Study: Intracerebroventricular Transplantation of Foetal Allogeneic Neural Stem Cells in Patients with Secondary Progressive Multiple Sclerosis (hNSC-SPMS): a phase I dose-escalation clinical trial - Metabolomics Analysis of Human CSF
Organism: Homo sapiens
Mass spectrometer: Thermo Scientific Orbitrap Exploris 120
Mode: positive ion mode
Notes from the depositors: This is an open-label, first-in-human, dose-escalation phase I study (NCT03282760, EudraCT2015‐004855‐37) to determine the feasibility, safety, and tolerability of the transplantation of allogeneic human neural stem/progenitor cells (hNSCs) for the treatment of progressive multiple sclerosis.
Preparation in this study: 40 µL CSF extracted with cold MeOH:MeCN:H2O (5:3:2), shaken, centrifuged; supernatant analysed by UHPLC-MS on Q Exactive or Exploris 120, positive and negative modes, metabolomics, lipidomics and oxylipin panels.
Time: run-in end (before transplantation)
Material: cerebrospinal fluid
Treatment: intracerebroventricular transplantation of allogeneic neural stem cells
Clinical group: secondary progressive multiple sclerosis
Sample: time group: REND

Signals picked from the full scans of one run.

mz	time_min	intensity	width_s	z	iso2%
264.090	2.69	7.7e4	3	-	-
100.076	2.69	7.6e4	12	-	-
335.096	2.69	7.5e4	1	-	-
796.622	2.69	7.3e4	4	1	-
775.072	2.69	6.4e4	2	-	-
338.109	2.69	6.2e4	2	-	-
768.118	2.69	5.2e4	2	-	-
341.266	2.70	5.5e5	3	-	-
314.113	2.70	1.3e5	1	-	-
499.129	2.70	8.2e4	1	-	-
323.077	2.70	6.0e4	2	-	-
770.852	2.70	6.0e4	8	-	-
282.051	2.70	4.9e4	3	-	-
124.087	2.70	5.5e5	1	-	-
83.060	2.70	4.7e5	1	-	-
87.092	2.70	1.7e5	1	-	-
101.071	2.70	9.5e4	2	-	-
110.522	2.70	5.7e4	7	-	-
819.575	2.70	5.0e4	2	-	-
575.127	2.70	7.4e5	1	1	27
113.071	2.70	5.6e5	1	-	-
570.171	2.70	3.9e5	1	1	28
521.118	2.70	1.5e5	1	1	-
523.098	2.70	4.7e4	2	-	-
505.087	2.71	2.0e5	2	1	25
468.390	2.71	1.6e5	1	-	-
797.590	2.71	7.2e4	5	-	-
817.193	2.71	2.6e5	4	-	-
424.363	2.71	2.5e5	1	-	-
403.128	2.71	2.5e5	1	-	-
818.193	2.71	2.3e5	4	-	-
819.191	2.71	2.1e5	3	1	20
861.181	2.71	1.8e5	7	-	-
420.154	2.71	1.2e5	1	-	-
880.261	2.71	8.9e4	4	1	52
304.300	2.71	8.5e4	6	-	-
691.141	2.71	8.3e4	4	1	-
360.363	2.71	6.8e4	6	-	-
613.148	2.71	6.6e4	2	-	-
785.654	2.71	6.5e4	7	-	-
597.202	2.71	5.6e4	1	-	-
859.184	2.72	6.6e5	7	-	-
763.084	2.72	3.8e5	1	1	36
840.158	2.72	2.5e5	3	1	62
655.104	2.72	1.9e5	1	1	-
848.112	2.72	1.2e5	3	-	-
695.097	2.72	8.1e4	6	1	-
141.102	2.72	7.4e4	7	-	-
622.078	2.72	6.3e4	5	-	-
746.607	2.72	6.2e4	14	-	-
636.149	2.72	5.7e4	7	-	-
75.100	2.72	5.6e4	12	-	-
80.050	2.72	6.6e5	7	1	-
845.113	2.73	3.8e5	3	1	54
380.337	2.73	1.6e5	2	-	-
100.112	2.73	7.5e4	13	-	-
849.110	2.73	6.7e4	3	-	-
860.184	2.74	3.9e5	7	-	-
336.311	2.74	1.7e5	1	-	-
217.105	2.74	1.1e5	4	-	-
387.311	2.74	9.9e4	1	-	-
319.284	2.74	8.8e4	2	-	-
113.071	2.74	7.6e5	1	-	-
124.087	2.74	7.6e5	1	-	-
83.060	2.74	4.8e5	1	-	-
355.282	2.74	6.2e4	5	-	-
101.108	2.74	5.4e4	6	-	-
799.163	2.75	1.1e5	2	1	52
616.122	2.75	5.7e4	5	1	-
872.182	2.75	2.6e5	4	-	-
376.319	2.75	1.2e5	1	-	-
336.326	2.75	1.1e5	1	-	-
248.170	2.75	5.6e4	6	-	-
702.537	2.75	5.2e4	2	-	-
873.180	2.75	2.6e5	5	1	29
785.147	2.75	1.7e5	3	-	-
786.147	2.75	1.5e5	2	1	-
356.069	2.75	1.2e5	2	-	-
780.191	2.75	1.1e5	2	-	-
773.589	2.75	6.1e4	10	1	-
102.092	2.75	5.0e4	2	-	-
880.188	2.76	1.6e5	5	-	-
668.177	2.76	7.3e4	5	-	-
840.182	2.76	6.5e4	4	-	-
390.112	2.76	5.0e4	12	-	-
87.092	2.76	3.9e5	1	-	-
297.240	2.76	3.6e5	1	-	-
663.466	2.76	1.5e5	3	1	-
781.189	2.76	1.3e5	4	1	-
101.071	2.76	1.3e5	1	-	-
658.511	2.76	1.0e5	2	1	-
923.194	2.76	9.8e4	4	-	-
127.087	2.76	5.9e4	6	-	-
108.068	2.76	5.8e4	2	-	-
166.097	2.76	5.0e4	3	-	-
503.108	2.76	4.9e4	3	-	-
355.070	2.77	4.7e5	4	-	-
878.286	2.77	3.3e5	3	1	59
871.181	2.77	3.2e5	4	-	-
593.158	2.77	1.9e5	5	1	-
